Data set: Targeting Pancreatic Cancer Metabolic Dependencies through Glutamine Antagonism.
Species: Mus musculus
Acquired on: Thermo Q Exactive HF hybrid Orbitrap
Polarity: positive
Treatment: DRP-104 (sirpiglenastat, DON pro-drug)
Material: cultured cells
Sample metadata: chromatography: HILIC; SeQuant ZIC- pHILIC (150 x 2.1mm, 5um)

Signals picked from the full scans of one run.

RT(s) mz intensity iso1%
1527 239.138 3.2e4 -
1529 226.904 3.1e4 -
1530 186.912 3.3e4 -
1533 462.819 4.5e4 -
1534 356.855 9.1e4 -
1534 396.847 6.7e4 -
1534 212.039 5.5e4 12
1534 228.196 3.3e4 -
1536 290.884 2.0e5 -
1536 412.821 4.3e4 -
1537 184.920 1.3e5 -
1537 372.829 6.4e4 -
1537 212.150 5.6e4 -
1539 306.857 1.1e5 -
1540 428.795 3.8e4 -
1541 266.865 2.1e5 -
1541 388.803 5.2e4 -
1543 200.894 1.0e5 -
1543 322.831 9.8e4 -
1544 282.839 2.1e5 -
1544 103.956 1.1e5 -
1544 404.776 5.8e4 -
1546 162.899 2.4e5 -
1547 78.956 2.0e5 -
1547 121.895 3.3e4 -
1550 138.919 7.5e4 -
1556 103.956 9.7e4 -
1556 245.979 6.6e4 -
1556 232.841 5.6e4 -
1556 370.753 5.5e4 -
1556 436.724 4.5e4 -
1556 420.750 4.5e4 -
1556 121.893 3.7e4 -
1556 356.777 3.3e4 -
1556 398.769 3.2e4 -
1557 316.785 4.7e4 -
1557 212.149 4.2e4 -
1557 288.006 3.6e4 -
1558 232.040 7.0e4 -
1560 314.787 1.4e5 -
1560 354.779 9.3e4 -
1560 421.172 6.6e4 -
1560 200.921 3.8e4 -
1561 212.040 5.4e4 10
1561 121.894 3.2e4 -
1562 300.811 5.8e4 -
1568 105.954 3.9e4 -
1570 216.868 1.3e5 -
1570 338.805 7.5e4 -
1572 284.837 3.3e4 -
1575 121.896 3.2e4 -
1576 200.894 9.1e4 -
1576 322.831 8.2e4 -
1579 121.897 3.6e4 -
1579 388.803 3.4e4 -
1580 266.865 1.5e5 -
1580 306.857 8.1e4 -
1580 212.040 5.9e4 -
1583 103.956 8.6e4 -
1584 372.829 3.5e4 -
1586 250.891 1.5e5 -
1586 180.904 4.4e4 -
1587 184.920 8.1e4 -
1588 290.884 9.3e4 -
1594 356.855 4.2e4 -
1594 228.196 3.3e4 -
1594 121.897 3.2e4 -
1598 212.150 7.5e4 -
1601 121.898 3.3e4 -
1608 212.040 6.1e4 -
1608 340.881 4.1e4 -
1608 121.899 3.6e4 -
1609 212.152 7.6e4 7
1612 274.910 1.0e5 -
1612 226.904 3.8e4 -
1613 103.956 9.0e4 -
1616 121.900 3.2e4 -
1619 212.150 6.3e4 -
1625 212.039 7.5e4 -
1631 212.041 4.7e4 -
1640 175.119 7.2e4 -
1640 121.899 3.5e4 -
1641 212.150 8.4e4 -
1644 103.956 8.7e4 -
1646 193.134 3.4e4 -
1651 212.152 7.5e4 -
1651 105.954 3.8e4 -
1651 121.901 3.4e4 -
1652 212.040 6.5e4 -
1657 103.956 8.4e4 -
1657 212.152 7.8e4 -
1657 157.170 3.2e4 -
1662 121.900 3.7e4 -
1663 212.150 7.6e4 -
1664 252.048 5.4e4 -
1666 212.038 8.0e4 -
1667 212.152 5.5e4 -
1669 212.034 7.4e4 -
1673 121.902 3.5e4 -
1675 103.956 9.3e4 -
1677 121.903 3.8e4 -
1680 212.040 8.1e4 11
1682 121.900 3.8e4 -
1688 105.954 3.9e4 -
1691 103.956 9.0e4 -
1695 121.904 3.6e4 -
1696 212.041 5.9e4 -
1698 212.151 8.7e4 9
1700 103.956 9.3e4 -
1710 212.041 5.3e4 12
1713 121.903 3.3e4 -
1721 212.150 8.1e4 -
1721 212.041 6.0e4 -
1729 121.903 3.8e4 -
1732 252.048 5.0e4 -
1741 212.040 6.8e4 -
1743 103.956 7.5e4 -
1744 121.905 3.9e4 -
1745 121.904 3.8e4 -
1747 212.039 9.0e4 -
1750 197.017 3.3e4 -
1751 212.150 7.3e4 -
1752 121.901 3.8e4 -
1755 121.903 3.6e4 -
1756 103.956 7.1e4 -
1759 212.034 7.9e4 -
1768 103.956 7.0e4 -
1778 212.149 4.8e4 -
1780 252.049 4.3e4 -
1781 121.904 3.5e4 -
